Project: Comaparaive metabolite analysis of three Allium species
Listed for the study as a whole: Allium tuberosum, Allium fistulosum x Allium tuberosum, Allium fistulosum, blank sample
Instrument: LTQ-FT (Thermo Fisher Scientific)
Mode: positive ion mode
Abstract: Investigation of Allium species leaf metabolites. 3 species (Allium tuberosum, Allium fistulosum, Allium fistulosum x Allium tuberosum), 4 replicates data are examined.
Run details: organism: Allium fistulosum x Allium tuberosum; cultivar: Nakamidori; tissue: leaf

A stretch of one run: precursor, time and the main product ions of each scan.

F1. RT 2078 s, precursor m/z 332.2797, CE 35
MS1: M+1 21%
mz, Intensity
314.2410, 1000
296.2381, 65

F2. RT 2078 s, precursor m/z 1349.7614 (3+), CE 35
mz, Intensity
1642.3898, 1000
1641.7198, 178
1476.7986, 151
1698.7084, 99
651.9877, 96
1403.1067, 94
765.1277, 69
1476.1058, 50
1095.0542, 50
1132.7888, 47
1643.6407, 46
488.8625, 38
1243.3770, 31

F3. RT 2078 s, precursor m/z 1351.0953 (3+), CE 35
mz, Intensity
1643.0559, 1000
1642.2882, 469
1476.9713, 250
652.0513, 129
1699.6907, 90
1698.8513, 77
1133.2220, 68
1199.0864, 52
765.0945, 50
1403.3948, 48
489.0154, 48
1550.4857, 46
1477.8563, 43
1095.5293, 43
766.1758, 38
1404.0535, 33
653.1571, 32

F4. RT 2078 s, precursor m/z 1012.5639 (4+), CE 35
mz, Intensity
1095.1968, 1000
1113.7089, 267
1096.0405, 227
1132.8219, 207
1064.1812, 172
765.2556, 158
1187.4031, 138
984.6223, 84
1170.9919, 82
951.2261, 79
1170.1804, 76
1198.9764, 74
902.9490, 64
1096.8877, 61
935.5613, 59
887.5928, 57
1244.2671, 56
651.6529, 56
826.7201, 55
488.8755, 54
990.5663, 54
986.3051, 52

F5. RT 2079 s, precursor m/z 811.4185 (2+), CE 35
mz, Intensity
736.5906, 1000
679.9067, 301
680.5403, 255
737.4841, 164
1164.5039, 154
788.6052, 126
722.6874, 116
1165.5419, 113
787.8787, 92
666.0302, 90
1221.5869, 72
793.3618, 71
1065.4451, 70
801.7411, 52
1222.5974, 46
1066.5034, 43
727.7596, 38
794.0572, 37
994.4480, 36
1166.5782, 32

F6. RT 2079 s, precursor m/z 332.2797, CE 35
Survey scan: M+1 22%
mz, Intensity
314.2646, 1000
296.4003, 70

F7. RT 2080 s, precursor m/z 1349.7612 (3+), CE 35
mz, Intensity
1642.5649, 1000
1476.8251, 238
1641.7947, 134
652.0776, 103
1698.7657, 66
1133.0450, 63
765.1692, 53
1643.6918, 47
1095.3832, 47
1402.9415, 40
1403.7925, 33

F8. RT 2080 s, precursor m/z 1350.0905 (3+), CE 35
mz, Intensity
1642.0463, 1000
1699.1694, 364
1132.8859, 283
1549.6157, 178
1643.7904, 163
1198.8817, 161
1476.4227, 155
1402.8945, 141
1980.6516, 132
1095.1282, 132
1644.7050, 130
1642.9413, 123
1371.7416, 118
1593.2238, 101
1078.2817, 89
489.1924, 73
765.1874, 72
1409.7614, 67
698.6280, 67
1243.8579, 52
1197.5192, 49
1707.1259, 44

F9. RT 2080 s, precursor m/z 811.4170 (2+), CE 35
mz, Intensity
736.6071, 1000
680.6342, 299
679.8472, 276
788.1974, 173
1164.5043, 156
722.6390, 147
737.5480, 133
666.1003, 116
1165.5225, 93
1065.4631, 73
793.1473, 59
1221.5918, 56
801.7071, 51
794.1487, 47
1222.6160, 47
789.0762, 40
728.1010, 40
994.5456, 37
1066.4656, 36
1166.5380, 31

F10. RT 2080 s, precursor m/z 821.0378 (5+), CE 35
mz, Intensity
1146.1879, 1000
1062.0745, 695
749.1724, 525
713.7184, 461
1145.2036, 423
1061.2148, 408
988.6214, 358
850.2315, 329
987.7790, 223
991.2102, 194
906.7200, 179
660.7380, 173
756.6391, 167
1202.2721, 150
1237.6969, 140
661.4443, 135
750.1539, 126
755.8900, 123
805.8417, 110
1062.8840, 103
699.3616, 89
938.6403, 83

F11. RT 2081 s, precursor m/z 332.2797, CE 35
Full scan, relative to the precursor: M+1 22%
mz, Intensity
314.1972, 1000
296.2885, 61

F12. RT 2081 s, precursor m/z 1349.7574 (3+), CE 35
mz, Intensity
1642.3534, 1000
1476.6198, 324
1698.7465, 105
652.1100, 104
1641.6747, 102
1132.9990, 82
1403.1315, 72
765.0421, 59
1198.7499, 40
489.1069, 40

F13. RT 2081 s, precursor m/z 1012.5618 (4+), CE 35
mz, Intensity
1095.1357, 1000
1132.7772, 374
984.6155, 247
1198.9219, 144
1113.8081, 140
935.7017, 120
1064.3364, 112
1065.2118, 99
1096.0024, 97
764.9611, 89
652.1937, 89
1187.3254, 78
902.5623, 70
766.0896, 55
961.1349, 55
855.3749, 49
967.6284, 43
1096.9564, 40
1156.5348, 38
653.2261, 37
1055.3176, 37
489.0147, 33

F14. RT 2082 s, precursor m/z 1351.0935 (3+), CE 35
mz, Intensity
1643.0088, 1000
1642.2153, 388
1477.3810, 180
1476.5776, 142
1699.5117, 139
652.1202, 108
1403.8732, 72
765.2490, 56
1199.0671, 52
489.1682, 49
1133.0544, 40
653.0498, 34

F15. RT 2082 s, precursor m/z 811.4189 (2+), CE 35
mz, Intensity
736.5905, 1000
680.1187, 416
788.1261, 194
737.5620, 192
1164.5188, 153
666.0242, 118
722.6002, 115
681.0011, 98
1165.5106, 88
793.2110, 76
801.7510, 69
1065.5333, 64
789.1342, 60
1221.5283, 57
727.7491, 51
1222.6543, 47
994.4466, 43
1066.5361, 40
723.5696, 36
666.8779, 34
793.9637, 33

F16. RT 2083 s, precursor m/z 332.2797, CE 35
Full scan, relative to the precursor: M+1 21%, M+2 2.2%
mz, Intensity
314.1879, 1000
296.2630, 44

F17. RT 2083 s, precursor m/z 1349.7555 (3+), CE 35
mz, Intensity
1642.4202, 1000
1476.6215, 218
1641.7384, 174
652.0245, 82
1698.8710, 79
765.1229, 69
1402.9711, 67
1198.8804, 53
1095.1460, 45
1064.5237, 37
1132.7229, 34
1550.1021, 33
1593.7906, 32

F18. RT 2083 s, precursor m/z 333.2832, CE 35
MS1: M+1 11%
mz, Intensity
315.2531, 1000
297.3636, 48

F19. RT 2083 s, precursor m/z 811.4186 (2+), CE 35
mz, Intensity
737.0104, 1000
736.3388, 861
680.0675, 832
1164.5784, 257
722.6933, 246
788.5495, 198
1165.6154, 174
1065.4603, 143
680.9610, 140
787.8347, 130
1221.5525, 115
665.8638, 115
801.7717, 95
793.2057, 94
666.5069, 85
994.4959, 76
794.1328, 70
1066.4987, 70
1222.6576, 67
727.6868, 55
737.9078, 55
308.3087, 44

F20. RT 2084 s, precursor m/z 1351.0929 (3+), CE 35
mz, Intensity
1642.8712, 1000
1476.9828, 178
1642.0021, 176
652.0574, 90
1133.0354, 77
1699.2059, 74
765.0382, 59
489.0795, 48
1403.8810, 33
1199.6108, 32
1403.1671, 31

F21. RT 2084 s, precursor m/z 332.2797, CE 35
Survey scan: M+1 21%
mz, Intensity
314.2156, 1000
296.2533, 34

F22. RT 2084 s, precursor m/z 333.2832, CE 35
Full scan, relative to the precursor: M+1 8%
mz, Intensity
315.2624, 1000
314.2433, 200
297.1548, 45

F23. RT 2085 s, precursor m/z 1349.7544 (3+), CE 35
mz, Intensity
1642.5605, 1000
1641.8680, 158
1476.7058, 153
1698.9374, 115
652.0991, 88
1403.2515, 61
765.0295, 54
1199.0427, 46
1095.2788, 40
1477.4572, 37
1133.0144, 31

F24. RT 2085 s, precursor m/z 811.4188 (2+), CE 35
mz, Intensity
736.5926, 1000
680.0737, 481
737.4892, 206
1164.5326, 187
666.1157, 132
787.9802, 129
722.6681, 116
788.6870, 113
1165.5146, 98
681.0275, 93
1065.4614, 72
793.5994, 60
801.7274, 60
1066.5615, 51
1221.5820, 51
792.8475, 47
994.4416, 46
1222.5909, 45
727.6477, 40
1166.5576, 32
723.5654, 30

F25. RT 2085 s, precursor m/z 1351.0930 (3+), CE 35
mz, Intensity
1643.0320, 1000
1642.3029, 750
1477.2245, 154
1476.6199, 154
652.0935, 123
1133.1708, 93
765.1010, 81
1699.1849, 73
489.1661, 67
1477.9712, 59
1404.0099, 58
653.1054, 55
1095.3076, 43
1403.1740, 37
1633.6691, 37
1780.8815, 37
1198.7950, 31

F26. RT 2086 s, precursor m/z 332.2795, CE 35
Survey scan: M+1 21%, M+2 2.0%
mz, Intensity
314.2181, 1000
296.2875, 37

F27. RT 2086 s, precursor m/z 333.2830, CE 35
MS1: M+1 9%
mz, Intensity
315.2173, 1000
314.3772, 256
297.3157, 34

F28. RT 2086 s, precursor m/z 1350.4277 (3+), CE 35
mz, Intensity
1642.3304, 1000
1476.9125, 187
652.1349, 95
1698.6727, 75
765.0398, 68
1403.0568, 55
1132.8774, 45
488.9634, 38
1476.2021, 36

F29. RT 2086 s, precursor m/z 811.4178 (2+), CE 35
mz, Intensity
736.5836, 1000
680.0900, 461
737.5081, 190
788.0948, 185
1164.5298, 154
666.0741, 116
1165.5564, 107
681.0175, 93
793.2296, 83
723.1136, 76
1221.6310, 67
722.3670, 64
1065.4674, 63
789.0422, 58
801.7380, 57
1066.5078, 48
794.2257, 43
1222.5719, 41
727.6337, 40
994.4758, 37
666.9693, 34
1166.5618, 32

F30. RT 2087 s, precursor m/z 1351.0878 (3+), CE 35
mz, Intensity
1642.7864, 1000
1477.3885, 129
1699.1884, 102
651.9819, 85
1476.6086, 68
765.0558, 58
1641.7936, 48
1403.1097, 43
1133.2939, 43
489.2002, 38
1095.3998, 32

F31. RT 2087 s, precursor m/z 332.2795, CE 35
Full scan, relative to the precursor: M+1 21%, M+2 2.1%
mz, Intensity
314.1849, 1000
296.3154, 40

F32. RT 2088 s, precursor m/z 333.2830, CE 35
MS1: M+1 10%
mz, Intensity
315.2649, 1000
297.2616, 51

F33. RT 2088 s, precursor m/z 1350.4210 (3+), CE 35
mz, Intensity
1642.2882, 1000
1476.4972, 105
1132.8962, 75
652.1113, 74
1699.2129, 66
765.0883, 64
1477.2909, 47
1403.3046, 44
1698.5022, 38
1550.2571, 38
489.1255, 36
1198.8132, 33

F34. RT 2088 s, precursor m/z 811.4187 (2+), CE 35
mz, Intensity
736.5464, 1000
679.8949, 329
680.5584, 304
788.1290, 210
737.5311, 195
1164.5172, 178
722.6597, 155
666.0359, 119
1165.5516, 97
1221.6074, 90
1065.4895, 72
789.0784, 72
793.6505, 65
728.1934, 63
801.7266, 62
1066.6205, 52
994.5818, 44
792.8331, 42
1166.6245, 33

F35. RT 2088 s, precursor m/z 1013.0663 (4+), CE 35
mz, Intensity
1095.2122, 1000
1187.3679, 849
1132.7970, 550
984.5264, 375
1064.2788, 360
1198.8569, 266
1113.9252, 209
960.9602, 169
990.9443, 163
1096.3672, 160
902.7830, 151
764.8635, 145
1353.8048, 110
1199.7510, 105
747.2008, 103
1089.3489, 103
1211.3601, 100
948.6512, 89
1125.8986, 83
652.1886, 82
855.7777, 77
661.2115, 75

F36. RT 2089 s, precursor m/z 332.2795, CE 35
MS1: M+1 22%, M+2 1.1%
mz, Intensity
314.2103, 1000
296.3622, 64

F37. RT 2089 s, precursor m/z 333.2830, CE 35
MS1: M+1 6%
mz, Intensity
315.2223, 1000
314.2400, 170
297.3056, 66

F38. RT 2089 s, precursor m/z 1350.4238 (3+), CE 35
mz, Intensity
1642.5188, 1000
1641.8837, 317
1476.7975, 230
652.1626, 138
1698.8031, 138
1403.1096, 86
1198.9792, 76
765.0661, 74
1132.7980, 56
1633.3793, 41
1095.1041, 39
1476.1184, 37
489.0753, 32

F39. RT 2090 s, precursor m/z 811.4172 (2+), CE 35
mz, Intensity
736.5999, 1000
680.1070, 474
1164.5309, 152
737.5885, 134
722.6165, 129
666.0251, 120
1165.5969, 113
788.6269, 99
681.0078, 93
787.8638, 89
1065.4990, 83
1221.6163, 70
801.7618, 61
793.1998, 55
727.7121, 42
1222.6653, 39
1066.5896, 39
994.5588, 39
1166.5671, 36
794.1395, 32

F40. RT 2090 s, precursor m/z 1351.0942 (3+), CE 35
mz, Intensity
1642.8269, 1000
1642.1818, 432
1643.4969, 391
1477.3718, 223
1699.1957, 154
1476.6449, 151
652.0868, 122
765.1030, 120
1133.2996, 101
1403.1366, 71
1403.9501, 71
488.9558, 58
1699.9828, 57
653.2056, 54
1095.3412, 49
766.2275, 45
1198.7324, 41
1199.7323, 41
1550.5210, 40
1780.8416, 30

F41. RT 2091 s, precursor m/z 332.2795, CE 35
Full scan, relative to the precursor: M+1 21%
mz, Intensity
314.2068, 1000
296.2555, 79

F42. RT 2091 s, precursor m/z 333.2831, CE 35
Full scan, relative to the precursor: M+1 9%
mz, Intensity
315.2408, 1000
297.3570, 110
296.2306, 42

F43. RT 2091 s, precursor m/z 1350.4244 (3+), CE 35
mz, Intensity
1642.5011, 1000
1641.8304, 360
1476.7178, 206
1698.6942, 120
652.1493, 85
1133.0621, 79
765.1160, 71
1403.1644, 50
1780.3251, 49
489.0508, 47
1477.3431, 39

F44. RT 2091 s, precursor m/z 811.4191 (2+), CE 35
mz, Intensity
736.6205, 1000
680.0916, 451
788.1757, 183
737.5411, 152
1164.5270, 147
681.0156, 96
1165.5159, 95
1065.5260, 83
722.4446, 79
666.5512, 78
793.6436, 75
665.7636, 73
801.7104, 70
723.1844, 66
1221.6495, 62
789.1121, 57
1222.6082, 48
994.5147, 44
1066.5020, 42
1166.6656, 36
727.7195, 31

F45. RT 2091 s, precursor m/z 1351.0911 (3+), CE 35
mz, Intensity
1642.6974, 1000
1643.5367, 193
1476.7043, 109
1477.4388, 104
652.0330, 94
1699.2428, 82
1403.4778, 81
765.1456, 69
1641.8832, 42
1551.1016, 32
653.1653, 32
1133.0964, 31

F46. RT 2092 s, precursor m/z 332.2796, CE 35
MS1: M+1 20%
mz, Intensity
314.2383, 1000
296.2757, 91
268.3024, 43

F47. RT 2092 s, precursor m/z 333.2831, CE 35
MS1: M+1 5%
mz, Intensity
315.2577, 1000
297.3429, 138
269.2576, 46

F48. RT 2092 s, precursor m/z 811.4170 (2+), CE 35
mz, Intensity
736.5858, 1000
680.0509, 473
1164.5554, 167
788.1464, 161
737.4191, 149
722.5900, 138
1165.6182, 102
681.0359, 94
793.2022, 76
1065.5217, 71
665.8246, 71
666.4475, 68
727.7239, 61
1222.6052, 58
801.7261, 58
1221.6611, 51
794.0988, 47
994.4088, 43
723.5046, 42
1066.5693, 42
789.0529, 37
738.0733, 35

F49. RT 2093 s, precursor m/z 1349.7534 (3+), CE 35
mz, Intensity
1642.5027, 1000
1641.7440, 255
1476.5176, 243
1698.7762, 139
1403.0743, 106
1133.1160, 98
652.0109, 80
1095.1912, 51
1550.2949, 48
1198.8473, 45
1477.2634, 45
1593.5524, 40
1643.6090, 37
1078.0774, 36
765.0079, 36

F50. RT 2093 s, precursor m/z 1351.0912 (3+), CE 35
mz, Intensity
1642.8350, 1000
1477.2028, 162
1641.9216, 122
1699.2540, 83
651.9839, 82
1403.3934, 66
765.0676, 57
489.0627, 47
1133.3142, 40
1198.9751, 34

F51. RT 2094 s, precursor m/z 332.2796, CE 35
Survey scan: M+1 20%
mz, Intensity
314.2192, 1000
296.2202, 141
268.2690, 59

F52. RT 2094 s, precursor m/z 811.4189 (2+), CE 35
mz, Intensity
736.5869, 1000
680.0935, 524
788.1264, 185
1164.5554, 175
737.4069, 165
722.6272, 148
1165.5386, 109
681.1375, 106
793.1974, 84
1065.5178, 75
801.7964, 72
1221.5251, 67
665.7632, 57
666.4200, 48
793.9291, 46
1222.6228, 45
789.0236, 43
994.3603, 42
1066.5691, 42
667.1817, 41
1166.5559, 34
727.6596, 30

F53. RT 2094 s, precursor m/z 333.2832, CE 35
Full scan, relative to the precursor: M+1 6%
mz, Intensity
315.2495, 1000
297.2641, 176
269.2729, 52
296.2843, 40

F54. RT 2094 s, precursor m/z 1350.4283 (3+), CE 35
mz, Intensity
1642.6212, 1000
1476.6974, 195
1641.7909, 143
1698.8425, 86
652.0592, 84
1132.8716, 54
765.1512, 53
1633.4808, 52
1403.2509, 46
1477.5858, 41
1780.4485, 37

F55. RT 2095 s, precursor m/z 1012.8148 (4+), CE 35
mz, Intensity
1095.2732, 1000
1132.9885, 372
1187.3037, 291
765.0811, 223
652.0478, 192
984.8427, 149
1064.3844, 107
902.8336, 105
1114.0616, 78
1198.9209, 66
489.2986, 59
1353.3966, 54
935.8612, 53
990.6660, 43
1096.8163, 42
766.1877, 40
653.0410, 37
1065.0973, 37
961.3986, 33

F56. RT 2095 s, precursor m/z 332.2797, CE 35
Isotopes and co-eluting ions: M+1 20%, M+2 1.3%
mz, Intensity
314.2429, 1000
296.3456, 160

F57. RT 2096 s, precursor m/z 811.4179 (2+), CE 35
mz, Intensity
736.3975, 1000
737.0751, 883
680.5038, 523
679.7957, 484
788.1253, 344
1164.4873, 252
722.6581, 186
1165.5396, 162
665.7889, 133
666.5267, 126
1221.5372, 126
1065.4902, 123
801.7442, 122
793.2344, 111
1222.5835, 97
789.0679, 83
994.4716, 69
794.0045, 67
1066.4553, 63
727.7406, 57
723.5270, 48
1166.5386, 46

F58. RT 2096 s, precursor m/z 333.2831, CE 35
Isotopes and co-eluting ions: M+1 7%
mz, Intensity
315.2301, 1000
269.3045, 93

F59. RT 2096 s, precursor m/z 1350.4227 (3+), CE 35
mz, Intensity
1642.4996, 1000
1641.8009, 232
1476.7415, 156
652.2239, 80
765.0989, 71
1699.0219, 69
1403.1788, 59
1132.8142, 47
1078.0275, 39
1476.1398, 38
1064.4512, 33
1593.8020, 32
488.9568, 32
1198.7874, 30

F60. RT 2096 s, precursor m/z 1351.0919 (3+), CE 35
mz, Intensity
1642.8765, 1000
1477.4113, 149
1641.9030, 88
1476.6321, 82
1699.0822, 76
652.0144, 73
765.0352, 63
1133.2179, 56
489.0721, 51
1699.8856, 40
653.0416, 39
1403.8063, 38
1095.5316, 31

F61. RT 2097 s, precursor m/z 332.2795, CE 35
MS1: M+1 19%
mz, Intensity
314.2263, 1000
296.2343, 195
268.2284, 66

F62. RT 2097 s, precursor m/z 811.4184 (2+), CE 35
mz, Intensity
736.5897, 1000
680.5381, 303
679.8049, 245
737.5093, 201
1164.5469, 158
788.5617, 132
722.5907, 131
787.9031, 109
1165.5737, 100
1065.4220, 85
666.5461, 68
1221.5952, 65
665.8107, 55
801.7389, 48
1222.6530, 45
1066.4124, 44
793.4610, 43
994.4688, 42
723.6235, 36
308.2454, 31
728.0982, 30

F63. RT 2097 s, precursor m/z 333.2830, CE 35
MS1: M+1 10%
mz, Intensity
315.2616, 1000
297.2935, 237
314.3581, 188
269.2816, 101
296.2503, 48
268.2650, 36
